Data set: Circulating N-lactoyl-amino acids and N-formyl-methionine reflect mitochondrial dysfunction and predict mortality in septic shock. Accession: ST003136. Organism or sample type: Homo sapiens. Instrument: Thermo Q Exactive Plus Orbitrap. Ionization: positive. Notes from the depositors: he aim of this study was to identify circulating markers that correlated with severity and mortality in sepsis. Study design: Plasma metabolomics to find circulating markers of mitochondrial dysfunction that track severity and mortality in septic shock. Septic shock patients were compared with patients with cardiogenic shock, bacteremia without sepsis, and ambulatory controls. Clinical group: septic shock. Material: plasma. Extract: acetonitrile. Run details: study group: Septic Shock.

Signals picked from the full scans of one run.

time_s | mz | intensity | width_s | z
409 | 146.118 | 5.3e4 | 18 | -
409 | 154.061 | 5.0e4 | 58 | -
409 | 721.105 | 4.2e4 | 6 | -
410 | 114.091 | 5.4e5 | 108 | -
410 | 85.040 | 1.9e5 | 106 | -
410 | 241.571 | 1.4e5 | 17 | -
410 | 732.231 | 1.1e5 | 6 | -
410 | 705.046 | 9.5e4 | 15 | -
410 | 339.112 | 6.8e4 | 11 | -
410 | 279.159 | 6.5e4 | 18 | -
410 | 363.224 | 6.1e4 | 5 | -
410 | 523.072 | 4.9e4 | 8 | -
410 | 173.092 | 4.7e4 | 14 | -
410 | 350.211 | 4.6e4 | 11 | -
410 | 190.107 | 4.5e4 | 36 | -
412 | 451.203 | 1.9e5 | 11 | -
412 | 407.214 | 1.4e5 | 8 | -
412 | 733.230 | 1.2e5 | 6 | -
412 | 276.196 | 8.9e4 | 70 | -
412 | 403.084 | 6.3e4 | 6 | -
412 | 92.037 | 4.3e4 | 17 | -
413 | 323.181 | 4.3e5 | 6 | -
413 | 473.149 | 3.8e5 | 6 | -
413 | 74.096 | 3.4e5 | 15 | -
413 | 451.167 | 2.6e5 | 4 | -
413 | 329.201 | 2.3e5 | 5 | -
413 | 132.085 | 7.8e4 | 18 | -
413 | 711.062 | 5.4e4 | 17 | -
413 | 204.098 | 5.0e4 | 16 | -
413 | 765.071 | 4.5e4 | 16 | -
414 | 282.058 | 8.6e5 | 8 | 1
414 | 129.102 | 4.3e5 | 4 | -
414 | 351.213 | 1.1e5 | 6 | -
415 | 375.008 | 4.5e5 | 23 | 1
415 | 347.017 | 1.7e5 | 36 | -
415 | 396.990 | 1.5e5 | 22 | -
415 | 394.145 | 1.5e5 | 5 | -
415 | 416.127 | 1.3e5 | 5 | -
415 | 481.132 | 1.1e5 | 23 | -
415 | 171.076 | 1.0e5 | 40 | -
415 | 159.113 | 7.0e4 | 43 | -
415 | 364.141 | 6.6e4 | 19 | -
415 | 194.103 | 5.8e4 | 73 | -
415 | 239.106 | 5.4e4 | 31 | -
416 | 84.044 | 6.8e5 | 12 | 1
416 | 350.228 | 4.1e5 | 6 | 1
416 | 342.188 | 4.1e5 | 5 | -
416 | 317.056 | 3.1e5 | 255 | -
416 | 148.080 | 2.5e5 | 45 | -
416 | 147.113 | 2.1e5 | 13 | -
416 | 356.249 | 2.1e5 | 6 | -
416 | 215.016 | 1.3e5 | 29 | -
416 | 419.177 | 1.1e5 | 6 | -
416 | 232.140 | 9.9e4 | 7 | -
416 | 472.986 | 8.1e4 | 36 | -
416 | 217.130 | 7.0e4 | 5 | -
416 | 651.134 | 6.8e4 | 17 | -
416 | 450.158 | 6.2e4 | 5 | -
416 | 390.982 | 6.0e4 | 22 | -
416 | 457.010 | 5.7e4 | 10 | -
416 | 174.087 | 5.0e4 | 33 | -
416 | 283.160 | 4.6e4 | 8 | -
416 | 727.029 | 4.4e4 | 16 | -
416 | 478.993 | 4.4e4 | 14 | -
416 | 104.107 | 4.2e4 | 56 | -
418 | 241.070 | 5.4e5 | 20 | -
418 | 300.167 | 2.0e5 | 7 | -
418 | 522.203 | 1.3e5 | 7 | -
418 | 527.158 | 1.2e5 | 7 | -
418 | 277.139 | 1.1e5 | 11 | -
418 | 132.077 | 8.6e4 | 17 | -
418 | 130.106 | 8.4e4 | 6 | -
418 | 317.132 | 7.9e4 | 6 | -
418 | 323.152 | 4.6e4 | 5 | -
418 | 325.113 | 4.6e4 | 6 | -
418 | 175.108 | 4.4e4 | 23 | -
418 | 186.107 | 4.2e4 | 51 | -
419 | 176.103 | 2.1e5 | 34 | -
419 | 156.070 | 5.6e4 | 10 | -
419 | 147.022 | 5.4e4 | 35 | -
419 | 250.988 | 4.7e4 | 22 | -
420 | 114.066 | 2.6e5 | 79 | -
420 | 332.193 | 2.6e5 | 6 | -
420 | 466.170 | 1.2e5 | 8 | -
420 | 239.139 | 1.2e5 | 9 | -
420 | 135.096 | 4.3e4 | 31 | -
421 | 191.103 | 5.6e5 | 38 | 1
421 | 359.043 | 2.6e5 | 28 | -
421 | 367.991 | 1.9e5 | 72 | -
421 | 256.300 | 1.1e5 | 185 | -
421 | 451.005 | 1.0e5 | 26 | -
421 | 430.162 | 1.0e5 | 61 | -
421 | 381.026 | 8.8e4 | 21 | -
421 | 698.029 | 5.1e4 | 21 | -
421 | 242.067 | 5.0e4 | 18 | -
421 | 284.172 | 5.0e4 | 9 | -
421 | 142.026 | 4.7e4 | 33 | -
421 | 108.056 | 4.6e4 | 98 | -
421 | 494.968 | 4.5e4 | 25 | -
422 | 110.071 | 1.2e6 | 44 | 1
422 | 291.155 | 7.0e5 | 6 | 1
422 | 84.044 | 7.0e5 | 56 | -
422 | 177.087 | 6.4e5 | 33 | -
422 | 297.175 | 3.0e5 | 6 | -
422 | 331.147 | 1.8e5 | 11 | -
422 | 359.124 | 1.7e5 | 63 | -
422 | 314.182 | 1.6e5 | 6 | -
422 | 324.165 | 1.5e5 | 7 | -
422 | 219.134 | 9.5e4 | 11 | -
422 | 389.973 | 9.2e4 | 67 | -
422 | 224.095 | 9.0e4 | 72 | -
422 | 198.037 | 8.7e4 | 17 | -
422 | 571.069 | 8.5e4 | 7 | -
422 | 157.074 | 8.4e4 | 42 | -
422 | 353.036 | 8.0e4 | 15 | -
422 | 247.140 | 7.8e4 | 5 | -
422 | 273.144 | 7.5e4 | 6 | -
422 | 716.725 | 7.2e4 | 7 | 2
422 | 211.069 | 6.8e4 | 20 | -
422 | 386.124 | 6.8e4 | 46 | -
422 | 119.086 | 6.5e4 | 74 | -
422 | 347.122 | 6.1e4 | 10 | -
422 | 227.064 | 5.8e4 | 25 | -
422 | 189.123 | 5.4e4 | 9 | -
422 | 288.088 | 5.1e4 | 66 | -
422 | 88.022 | 4.1e4 | 29 | -
424 | 284.995 | 2.2e5 | 27 | -
424 | 84.081 | 1.2e5 | 20 | -
424 | 306.977 | 9.0e4 | 25 | -
424 | 304.162 | 8.6e4 | 7 | -
424 | 593.050 | 5.5e4 | 10 | -
424 | 501.199 | 4.6e4 | 49 | -
426 | 278.987 | 4.8e5 | 20 | 1
426 | 322.077 | 1.5e5 | 6 | -
426 | 344.059 | 7.1e4 | 5 | -
426 | 242.030 | 4.2e4 | 13 | -
427 | 265.009 | 9.7e4 | 18 | -
429 | 263.013 | 1.0e6 | 23 | -
429 | 133.061 | 4.5e5 | 23 | 1
429 | 148.061 | 2.8e5 | 19 | -
429 | 193.010 | 2.8e5 | 14 | -
429 | 257.074 | 1.7e5 | 28 | -
429 | 255.047 | 1.7e5 | 20 | -
429 | 182.081 | 1.7e5 | 24 | -
429 | 122.027 | 6.4e4 | 19 | -
429 | 144.102 | 5.7e4 | 37 | -
429 | 177.999 | 5.5e4 | 23 | -
429 | 151.984 | 5.2e4 | 16 | -
429 | 120.081 | 5.0e4 | 39 | -
429 | 320.035 | 4.3e4 | 29 | -
430 | 204.134 | 7.5e5 | 11 | 1
430 | 74.060 | 2.5e5 | 105 | -
430 | 233.150 | 2.3e5 | 6 | -
430 | 226.116 | 1.7e5 | 15 | -
430 | 120.011 | 1.5e5 | 23 | -
430 | 192.033 | 1.1e5 | 16 | -
430 | 188.092 | 6.9e4 | 30 | -
430 | 80.523 | 6.9e4 | 13 | -
430 | 134.027 | 5.5e4 | 21 | -
430 | 80.579 | 4.9e4 | 13 | -
430 | 238.092 | 4.5e4 | 16 | -
431 | 223.045 | 6.0e4 | 23 | -
432 | 196.010 | 5.2e5 | 15 | 1
432 | 735.713 | 1.1e5 | 15 | 2
432 | 223.075 | 9.1e4 | 11 | -
432 | 242.090 | 7.3e4 | 15 | -
432 | 132.077 | 6.5e4 | 33 | -
432 | 150.058 | 5.6e4 | 24 | -
432 | 264.017 | 5.1e4 | 20 | -
434 | 120.066 | 9.1e5 | 24 | 1
434 | 132.102 | 3.5e5 | 32 | 1
434 | 93.065 | 2.7e5 | 48 | -
434 | 106.050 | 2.6e5 | 25 | -
434 | 302.135 | 1.3e5 | 14 | -
434 | 166.086 | 1.1e5 | 22 | -
434 | 239.001 | 1.1e5 | 29 | -
434 | 281.049 | 1.0e5 | 30 | -
434 | 370.074 | 8.1e4 | 9 | -
434 | 78.046 | 6.0e4 | 30 | -
434 | 289.071 | 5.9e4 | 64 | -
434 | 261.077 | 4.2e4 | 44 | -
435 | 276.156 | 4.2e5 | 8 | 1
435 | 251.160 | 2.1e5 | 8 | -
435 | 298.138 | 1.1e5 | 9 | -
435 | 257.180 | 1.0e5 | 8 | -
436 | 184.073 | 1.0e6 | 15 | 1
436 | 104.071 | 4.1e5 | 91 | 1
436 | 109.060 | 2.5e5 | 25 | -
436 | 90.055 | 2.2e5 | 59 | -
436 | 76.039 | 1.0e5 | 28 | -
436 | 155.043 | 9.7e4 | 56 | -
436 | 263.056 | 5.9e4 | 49 | -
437 | 169.058 | 2.7e5 | 56 | -
437 | 178.059 | 1.6e5 | 31 | -
437 | 290.171 | 6.3e4 | 6 | -
437 | 206.055 | 5.9e4 | 18 | -
441 | 326.144 | 4.2e4 | 6 | -
443 | 128.954 | 1.1e6 | 33 | -
443 | 259.140 | 7.2e4 | 6 | -
443 | 103.050 | 4.4e4 | 68 | -
